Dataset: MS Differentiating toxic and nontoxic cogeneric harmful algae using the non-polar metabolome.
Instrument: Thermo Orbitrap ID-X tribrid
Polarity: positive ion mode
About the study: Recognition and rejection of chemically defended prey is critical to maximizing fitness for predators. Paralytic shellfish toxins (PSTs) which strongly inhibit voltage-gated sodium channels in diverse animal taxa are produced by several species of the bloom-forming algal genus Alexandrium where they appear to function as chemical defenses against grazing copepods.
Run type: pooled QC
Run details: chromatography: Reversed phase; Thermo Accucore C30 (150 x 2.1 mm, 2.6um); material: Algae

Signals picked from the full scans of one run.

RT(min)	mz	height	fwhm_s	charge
8.57	982.880	6.4e5	4	1
8.58	1092.917	2.6e6	7	1
8.58	1097.872	8.0e5	5	1
8.59	1142.932	4.5e6	7	1
8.59	1117.920	1.9e6	9	1
8.59	1147.888	1.2e6	6	1
8.59	1171.967	6.7e5	5	-
8.59	728.659	6.0e5	4	1
8.60	1121.872	5.9e5	7	-
8.61	1159.866	2.3e6	4	1
8.61	1133.851	2.0e6	4	1
8.61	1224.990	1.4e6	4	1
8.61	1239.005	1.1e6	4	1
8.61	1182.942	7.3e5	3	1
8.62	830.760	2.0e6	3	1
8.62	862.786	1.8e6	7	1
8.62	1198.974	1.1e6	4	1
8.62	1212.989	8.5e5	3	1
8.63	976.833	2.3e6	4	1
8.64	994.916	8.5e5	4	1
8.64	915.778	6.0e5	6	1
8.65	980.901	1.2e6	5	1
8.65	984.895	6.4e5	6	1
8.66	954.885	1.8e6	4	1
8.66	903.821	1.3e6	7	-
8.66	978.849	1.2e6	6	-
8.66	1808.572	1.1e6	4	1
8.66	1078.895	1.1e6	4	1
8.66	1731.538	1.1e6	4	1
8.66	970.880	8.0e5	6	1
8.66	889.762	7.6e5	5	1
8.66	1755.538	6.1e5	4	1
8.67	1020.896	3.9e6	4	1
8.67	955.772	2.8e6	6	1
8.67	1034.911	2.7e6	5	1
8.67	946.871	2.3e6	4	1
8.67	953.827	2.3e6	5	1
8.68	836.771	2.8e6	5	1
8.68	1857.585	1.2e6	4	1
8.68	968.900	9.3e5	5	1
8.68	930.848	6.6e5	5	-
8.68	1040.885	5.7e5	10	1
8.69	974.817	3.6e6	4	1
8.69	1781.554	2.4e6	4	1
8.69	1831.570	2.1e6	3	1
8.69	980.864	8.5e5	4	1
8.69	1807.569	7.2e5	4	-
8.69	1786.509	6.8e5	4	1
8.70	898.786	3.6e6	4	1
8.70	810.755	9.7e5	4	1
8.70	966.849	7.2e5	4	1
8.70	945.731	7.0e5	6	1
8.70	1836.525	6.4e5	4	1
8.72	754.729	1.0e6	4	1
8.74	1086.942	3.4e6	5	1
8.74	479.392	1.8e6	19	1
8.74	1031.883	1.2e6	4	1
8.74	458.420	6.1e5	19	-
8.75	1072.927	4.4e6	5	1
8.76	1118.932	3.3e6	14	1
8.76	856.776	2.8e6	4	1
8.76	1046.911	2.5e6	4	1
8.76	981.788	2.3e6	4	1
8.76	1060.927	1.8e6	4	1
8.76	808.776	6.7e5	4	1
8.77	1194.963	1.5e6	13	1
8.77	1170.955	1.1e6	10	-
8.77	1123.888	7.8e5	9	1
8.78	1168.948	3.6e6	15	-
8.78	1145.951	1.9e6	10	1
8.78	1026.848	1.0e6	4	1
8.78	413.266	9.9e5	7	1
8.78	1173.903	8.7e5	7	1
8.78	1070.932	5.8e5	6	1
8.79	1042.901	9.5e5	8	1
8.79	1416.159	9.1e5	3	1
8.79	719.574	7.0e5	3	1
8.79	1149.903	6.0e5	9	1
8.80	492.405	2.6e6	18	1
8.80	369.352	1.9e6	4	1
8.80	860.807	5.9e5	4	1
8.81	1144.948	2.3e6	12	-
8.81	1000.833	1.7e6	4	1
8.82	1169.951	2.7e6	15	-
8.82	952.833	1.2e6	3	1
8.82	926.817	3.8e6	4	1
8.82	907.773	1.3e6	3	1
8.82	1573.387	1.1e6	3	1
8.83	897.731	6.0e5	4	1
8.84	972.896	3.3e6	4	1
8.84	986.911	1.8e6	5	1
8.84	949.745	8.5e5	4	1
8.84	970.880	7.7e5	3	1
8.85	1740.525	3.4e6	4	1
8.85	1761.584	2.7e6	3	1
8.86	908.807	2.2e6	5	1
8.86	1717.519	1.2e6	6	1
8.86	917.828	1.1e6	5	1
8.86	603.535	1.1e6	6	1
8.86	884.766	8.3e5	4	-
8.86	890.817	5.7e5	5	-
8.87	932.864	3.5e6	6	1
8.87	551.503	2.0e6	6	1
8.87	907.852	1.8e6	6	1
8.87	1742.563	1.3e6	4	1
8.87	891.813	1.1e6	4	1
8.87	173.448	1.1e6	3	-
8.87	1741.560	6.5e5	4	-
8.88	918.849	1.2e6	6	1
8.88	778.765	8.1e5	8	1
8.88	953.873	7.0e5	4	-
8.89	832.776	2.2e6	6	1
8.89	1715.544	1.2e6	3	1
8.89	1241.063	9.2e5	5	1
8.89	893.836	7.6e5	7	-
8.89	952.869	7.1e5	6	-
8.89	859.773	6.7e5	4	-
8.90	1714.509	4.5e6	6	1
8.90	906.849	2.8e6	6	-
8.91	1657.522	3.9e6	4	1
8.91	1688.493	3.5e6	4	1
8.91	173.449	1.4e6	4	-
8.91	1662.478	1.2e6	3	1
8.91	880.824	9.0e5	4	-
8.91	871.715	6.6e5	7	1
8.91	1148.970	6.1e5	2	-
8.91	1769.590	6.0e5	3	1
8.92	892.833	1.3e6	6	-
8.92	962.853	1.2e6	4	1
8.92	923.729	7.8e5	6	1
8.93	894.848	4.8e6	4	1
8.93	886.822	3.0e6	4	1
8.93	908.864	2.7e6	4	1
8.93	1096.947	1.2e6	4	-
8.93	1006.916	9.1e5	3	1
8.93	1497.355	7.9e5	3	1
8.94	1311.172	7.4e5	3	1
8.94	1002.848	1.9e6	5	1
8.94	829.726	1.6e6	5	1
8.94	1026.848	1.4e6	3	1
8.94	879.821	1.1e6	2	-
8.94	1068.917	1.0e6	24	-
8.94	664.603	5.9e5	3	1
8.95	910.822	7.6e5	4	1
8.96	1120.948	4.3e6	8	1
8.96	953.836	7.5e5	4	-
8.97	978.864	1.3e6	4	1
8.97	1125.903	1.1e6	4	1
8.97	1249.011	5.6e5	4	1
8.98	926.817	4.8e6	4	1
8.98	1069.920	7.3e5	15	-
8.98	1199.997	6.2e5	4	-
8.98	931.773	5.9e5	4	1
8.99	1175.919	1.5e6	6	1
8.99	1241.042	6.4e5	8	1
9.00	804.781	1.2e6	5	1
9.01	874.859	9.0e5	4	1
9.01	888.874	6.8e5	4	1
9.02	1161.882	7.9e5	4	1
9.02	742.650	6.7e5	5	1
9.05	1197.983	3.2e6	12	-
9.05	1146.964	2.5e6	10	1
9.05	1201.935	1.1e6	12	1
9.05	1151.919	8.1e5	10	-
9.05	1099.888	7.7e5	10	1
9.05	884.807	7.1e5	4	1
9.05	1165.011	5.9e5	8	1
9.06	1094.932	2.5e6	12	1
9.07	1028.864	2.3e6	4	1
9.08	1196.979	3.8e6	10	-
9.08	912.838	2.8e6	4	1
9.08	928.833	2.2e6	4	1
9.08	983.804	2.1e6	6	1
9.08	1198.986	1.3e6	10	-
9.08	981.858	1.1e6	4	1
9.09	986.911	2.5e6	4	1
9.09	1048.927	1.4e6	5	1
9.09	864.802	1.3e6	5	1
9.09	1062.942	1.1e6	5	1
9.09	982.916	6.0e5	4	1
9.10	972.895	3.2e6	4	1
9.10	907.773	3.0e6	6	1
9.10	1152.922	5.7e5	10	-
9.11	1022.911	4.1e6	4	1
9.11	1036.927	3.3e6	4	1
9.11	1072.947	9.2e5	6	1
9.11	930.849	6.0e5	5	1
9.13	808.776	2.1e6	4	1
9.13	1177.935	5.8e5	9	1
9.13	1158.958	5.7e5	4	1
9.14	1172.979	2.2e6	9	1
9.14	862.822	2.2e6	5	1
9.14	1222.995	2.0e6	14	1
9.14	1044.917	6.5e5	3	1
9.14	932.901	5.6e5	4	1
9.14	1046.932	5.5e5	7	1
9.15	782.760	4.7e6	5	1
9.15	1030.880	1.1e6	4	1
9.15	1070.932	1.1e6	8	-
9.15	926.817	9.4e5	5	1
9.15	852.838	8.8e5	5	1
9.15	866.854	7.7e5	4	1
9.16	1096.948	2.8e6	9	1
9.16	787.715	1.1e6	4	1
9.17	1148.979	2.9e6	6	1
9.17	836.807	1.7e6	4	1
9.17	1009.820	1.0e6	4	1
9.17	1101.903	9.7e5	8	1
9.17	1153.934	8.3e5	6	1
9.17	1074.943	5.8e5	4	1
9.18	1071.936	8.8e5	8	-
9.19	834.791	2.1e6	4	1
9.20	1054.880	4.2e6	4	1
9.20	1059.835	5.9e5	3	1
9.20	301.141	5.6e5	18	-
9.21	413.266	1.6e6	19	1
9.21	888.838	1.4e6	4	1
9.21	1098.963	6.0e5	4	-
9.23	1500.253	7.2e5	3	1
9.23	761.621	5.9e5	4	1
9.24	1495.298	3.1e6	3	1
9.25	1225.003	7.3e5	11	-
9.26	909.788	1.8e6	4	1
9.26	954.849	1.3e6	4	1
9.27	974.911	2.2e6	5	1
9.27	988.927	1.5e6	6	1
9.27	1617.449	1.4e6	3	1
9.27	1622.405	5.8e5	3	1
9.28	1765.617	1.0e6	4	1
9.28	808.776	6.2e5	5	1
9.28	920.864	8.9e5	4	1
9.28	1269.095	7.1e5	3	1
9.28	951.760	6.8e5	5	1
9.29	928.833	2.9e6	4	1
9.29	1744.556	1.9e6	3	1
9.29	906.849	1.8e6	4	1
9.29	934.880	1.4e6	4	1
9.29	1098.963	1.1e6	4	-
9.29	579.535	8.2e5	4	1
9.29	899.747	7.5e5	4	1
9.30	1030.880	4.0e6	4	1
9.30	1080.895	2.4e6	4	1
9.30	1032.911	1.3e6	4	1
9.30	1713.586	1.2e6	3	1
9.30	910.822	1.1e6	4	1
9.30	173.448	6.2e5	5	-
9.30	1159.000	5.7e5	6	1
9.31	922.880	2.8e6	4	1
9.31	936.896	1.6e6	4	1
9.31	1098.963	9.4e5	2	-
9.31	1125.982	7.5e5	6	-
9.32	857.757	1.4e6	4	1
9.32	1079.919	6.2e5	4	1
9.33	1074.963	2.0e6	8	1
9.33	806.796	1.2e6	4	1
9.33	1150.986	7.3e5	4	-
9.33	1090.989	6.3e5	4	1
9.33	938.854	6.0e5	4	1
9.34	1048.948	2.9e6	4	1
9.34	794.681	2.9e6	4	1
9.34	706.650	9.4e5	4	1
9.34	962.854	8.2e5	4	1
9.34	1053.903	7.8e5	4	1
9.35	1395.266	9.2e5	3	1
9.36	1127.919	1.3e6	13	1
9.37	1184.958	2.9e6	4	1
9.37	1174.995	1.1e6	12	1
9.37	1193.042	7.8e5	8	1
9.37	1207.057	6.0e5	7	1
9.39	1100.979	3.3e6	4	1
9.39	1105.935	7.2e5	4	1
9.39	1185.015	6.0e5	5	1
9.39	1171.057	5.6e5	4	1
9.40	956.865	5.8e5	4	1
9.40	1129.934	1.3e6	5	1
9.41	1006.880	4.4e6	4	1
9.41	940.869	2.3e6	3	1
9.41	1072.948	1.9e6	4	1
9.41	1098.964	1.4e6	7	1
9.41	1195.057	9.1e5	5	1
9.41	935.804	7.9e5	4	1
9.42	1000.927	1.3e6	4	1
9.42	1203.026	1.2e6	4	1
9.42	906.885	1.1e6	3	1
9.42	985.820	9.9e5	4	1
9.42	1181.966	8.3e5	4	1
9.42	1209.073	7.2e5	5	1
9.43	954.849	3.0e6	4	1
9.43	880.870	1.5e6	3	1
9.43	960.932	1.2e6	3	1
9.43	1050.943	9.9e5	4	1
9.43	920.901	9.9e5	3	1
9.43	1014.943	9.7e5	4	1
9.43	841.762	9.4e5	4	1
9.43	815.747	9.0e5	4	1
9.43	974.948	8.6e5	4	1
9.43	1064.958	8.4e5	4	1
9.43	537.524	5.8e5	4	1
9.44	864.838	4.0e6	3	1
9.44	894.885	1.2e6	3	1
9.44	934.916	8.5e5	3	1
9.44	1303.058	7.7e5	5	1
9.47	1155.950	1.2e6	8	1
9.47	1221.073	9.0e5	8	1
9.47	1235.089	7.4e5	7	1
9.48	1050.964	1.1e6	4	1
9.50	911.804	4.7e6	4	1
9.50	1795.664	1.3e6	3	1
9.50	1147.058	1.1e6	4	1
9.50	1081.935	9.1e5	5	1
9.50	1016.958	5.7e5	7	1
9.51	806.796	2.4e6	4	1
9.51	1107.950	1.2e6	3	1
9.51	1173.073	1.0e6	3	1
9.51	1048.948	1.0e6	3	1
9.51	1161.073	7.5e5	5	1
9.51	1187.089	6.4e5	3	1
9.51	962.911	6.2e5	3	1
9.51	1022.933	6.1e5	3	1
9.51	938.854	5.8e5	3	1
9.51	950.911	1.4e6	4	1
9.51	1002.943	6.8e5	7	1
9.51	1229.042	6.3e5	4	1
9.52	964.927	1.1e6	4	1
9.53	1129.011	2.5e6	4	1
9.53	770.681	1.7e6	3	1
9.53	279.159	1.5e6	144	-
9.53	1359.266	1.2e6	3	1
9.53	1421.282	6.9e5	3	1
9.54	1179.026	4.3e6	4	1
9.54	982.880	2.6e6	6	1
9.54	1205.042	1.8e6	4	1
9.54	369.352	1.8e6	4	1
9.54	371.316	1.7e6	40	-
9.54	668.634	1.0e6	3	1
9.54	1307.235	1.0e6	3	1
9.55	1293.219	3.7e6	3	1
9.55	836.728	2.7e6	3	1
9.55	1333.250	7.5e5	4	1
9.56	1100.979	2.3e6	3	1
9.56	1267.203	1.4e6	3	1
9.56	1917.804	5.7e5	2	1
9.58	1092.989	1.9e6	3	1
9.58	1028.958	1.8e6	4	1
9.58	1013.851	1.5e6	4	1
9.58	984.896	1.3e6	3	1
9.58	1119.005	6.2e5	3	1
9.59	1078.974	2.2e6	3	1
9.59	1042.974	1.4e6	3	1
9.59	963.835	1.0e6	3	1
9.59	338.342	8.2e5	143	-
9.60	892.869	1.1e6	3	1
9.60	1060.927	5.7e5	4	1
9.61	838.822	3.5e6	3	1
9.62	1175.089	1.7e6	4	1
9.62	1109.966	1.5e6	4	1
9.62	1189.104	1.3e6	4	1
9.63	1131.026	4.5e6	3	1
9.63	1076.979	1.3e6	3	1
9.63	1050.964	6.8e5	3	1
9.63	1201.104	6.5e5	4	1
9.63	1135.981	6.4e5	3	1
9.63	1215.120	5.6e5	4	1
9.64	886.838	9.3e5	3	1
9.65	1257.073	6.7e5	4	1
9.66	1004.958	3.8e6	4	1
9.66	1018.974	2.5e6	4	1
9.66	939.835	2.1e6	3	1
9.66	913.820	5.6e5	3	1
9.67	978.943	8.8e5	3	1
9.67	993.962	6.0e5	3	1
9.67	992.958	5.9e5	4	-
9.68	1241.021	1.2e6	3	1
9.68	458.420	8.8e5	165	-
9.69	1030.974	6.9e5	4	1
9.69	1044.990	5.8e5	4	1
9.70	479.392	2.8e6	166	1
9.71	448.327	5.5e5	143	-
9.72	1403.328	2.9e6	3	1
9.72	986.911	6.4e5	6	1
9.73	996.932	1.6e6	3	1
9.73	1036.927	7.7e5	3	1
9.73	1159.057	6.4e5	4	1
9.74	1377.313	1.8e6	3	1
9.74	1203.120	8.5e5	4	1
9.74	1217.136	7.0e5	4	1
9.74	1360.286	5.6e5	3	1
9.75	1088.958	1.1e6	3	1
9.75	1137.997	8.8e5	4	1
9.75	1351.297	8.2e5	3	1
9.75	866.854	1.3e6	3	1
9.75	1334.270	9.1e5	3	1
9.76	1105.011	1.0e6	3	1
9.79	988.927	1.9e6	4	1
9.80	1032.989	3.2e6	4	1
9.80	1047.005	2.4e6	4	1
9.81	936.896	2.5e6	4	1
9.81	967.866	2.1e6	4	1
9.92	1119.020	2.1e6	3	1
9.95	990.942	6.9e5	4	1
